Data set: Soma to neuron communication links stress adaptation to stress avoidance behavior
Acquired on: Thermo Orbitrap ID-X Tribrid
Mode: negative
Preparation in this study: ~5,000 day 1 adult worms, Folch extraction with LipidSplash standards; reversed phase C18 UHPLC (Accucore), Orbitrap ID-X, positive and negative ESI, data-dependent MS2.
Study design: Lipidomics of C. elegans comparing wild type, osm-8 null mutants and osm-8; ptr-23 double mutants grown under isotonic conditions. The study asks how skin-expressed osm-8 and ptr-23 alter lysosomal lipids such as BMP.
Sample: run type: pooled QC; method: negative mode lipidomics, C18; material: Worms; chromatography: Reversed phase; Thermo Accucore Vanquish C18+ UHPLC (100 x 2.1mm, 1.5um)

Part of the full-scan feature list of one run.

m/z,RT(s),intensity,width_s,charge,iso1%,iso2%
553.411,222,7.9e4,43,-,-,-
346.259,222,6.9e4,43,-,-,-
908.529,222,6.9e4,18,-,-,-
639.484,222,6.2e4,34,-,-,-
543.353,222,5.6e4,15,-,-,-
405.222,224,3.4e5,8,-,-,-
744.445,224,2.6e5,11,1,52,-
738.456,224,2.2e5,8,-,-,-
353.306,224,2.0e5,38,-,-,-
517.338,224,1.9e5,9,-,-,-
739.018,224,1.8e5,6,-,-,-
720.445,224,1.8e5,9,1,44,-
453.358,224,1.3e5,38,-,-,-
511.400,224,1.2e5,44,1,53,-
388.306,224,1.2e5,6,-,-,-
495.405,224,1.2e5,56,-,-,-
411.311,224,1.2e5,56,-,-,-
357.264,224,1.1e5,9,-,-,-
830.481,224,1.0e5,21,-,-,-
441.358,224,1.0e5,37,-,-,-
525.379,224,8.9e4,24,-,-,-
513.416,224,7.7e4,43,-,-,-
443.301,224,6.8e4,68,-,-,-
328.257,224,6.3e4,11,-,-,-
270.215,224,6.0e4,15,-,-,-
334.159,224,5.6e4,11,-,-,-
455.374,225,2.3e5,50,1,31,-
795.273,225,2.3e5,11,1,74,-
299.026,225,2.2e5,8,-,-,-
681.296,225,2.1e5,8,-,-,-
437.363,225,1.5e5,43,-,-,-
757.327,225,1.4e5,6,-,-,-
481.389,225,1.3e5,41,-,-,-
541.411,225,9.3e4,24,-,-,-
370.304,225,9.1e4,40,-,-,-
485.384,225,8.8e4,34,-,-,-
483.332,225,7.2e4,35,-,-,-
611.453,225,7.1e4,18,-,-,-
471.332,225,7.0e4,12,-,-,-
410.335,225,5.4e4,14,-,-,-
457.353,225,5.1e4,17,-,-,-
371.316,225,4.9e4,12,-,-,-
503.214,227,4.5e5,9,1,33,-
359.220,227,3.6e5,8,-,-,-
538.314,227,1.8e5,9,-,-,-
280.228,227,1.8e5,6,-,-,-
423.272,227,1.2e5,6,-,-,-
331.228,227,1.0e5,6,-,-,-
958.564,227,9.0e4,9,-,-,-
527.431,227,7.4e4,21,-,-,-
569.442,227,7.1e4,40,-,-,-
962.558,227,7.0e4,35,-,-,-
565.447,227,6.6e4,20,-,-,-
569.405,227,6.4e4,35,-,-,-
358.296,228,3.3e5,8,-,-,-
548.416,228,2.0e5,6,-,-,-
676.381,228,1.5e5,6,-,-,-
590.346,228,1.2e5,12,-,-,-
381.301,228,9.5e4,72,-,-,-
756.445,228,8.0e4,12,-,-,-
609.473,228,7.4e4,52,-,-,-
934.543,228,6.3e4,26,-,-,-
774.455,228,6.0e4,8,-,-,-
414.358,230,1.9e5,9,-,-,-
642.377,230,9.4e4,9,-,-,-
974.559,230,7.6e4,33,-,-,-
746.460,230,6.6e4,6,-,-,-
520.340,230,6.0e4,8,-,-,-
692.414,231,3.4e5,11,1,39,-
551.431,231,9.2e4,40,-,-,-
264.160,231,8.3e4,6,-,-,-
606.341,231,7.7e4,15,-,-,-
888.523,231,6.9e4,34,-,-,-
427.306,233,2.3e5,9,-,-,-
575.346,233,1.8e5,8,-,-,-
367.321,233,1.3e5,55,-,-,-
592.362,233,1.1e5,9,-,-,-
337.275,233,7.9e4,23,-,-,-
788.471,233,7.8e4,15,-,-,-
770.460,233,6.7e4,24,-,-,-
555.463,233,5.4e4,14,-,-,-
341.306,234,1.1e5,38,-,-,-
858.476,234,1.0e5,32,-,-,-
527.359,234,7.1e4,9,-,-,-
810.491,234,5.3e4,9,-,-,-
274.101,234,5.2e4,35,-,-,-
439.183,236,1.4e5,11,-,-,-
860.491,236,1.3e5,30,1,42,-
520.304,236,1.2e5,9,-,-,-
842.481,236,9.0e4,56,-,-,-
634.372,236,7.8e4,18,-,-,-
445.296,236,7.8e4,6,-,-,-
471.296,236,6.1e4,12,-,-,-
311.113,236,5.7e4,18,-,-,-
481.426,237,1.2e5,44,-,-,-
553.447,237,1.1e5,55,-,-,-
467.239,237,7.0e4,11,-,-,-
886.544,237,6.9e4,43,-,-,-
360.174,237,6.4e4,35,-,-,-
561.291,237,6.2e4,62,-,-,-
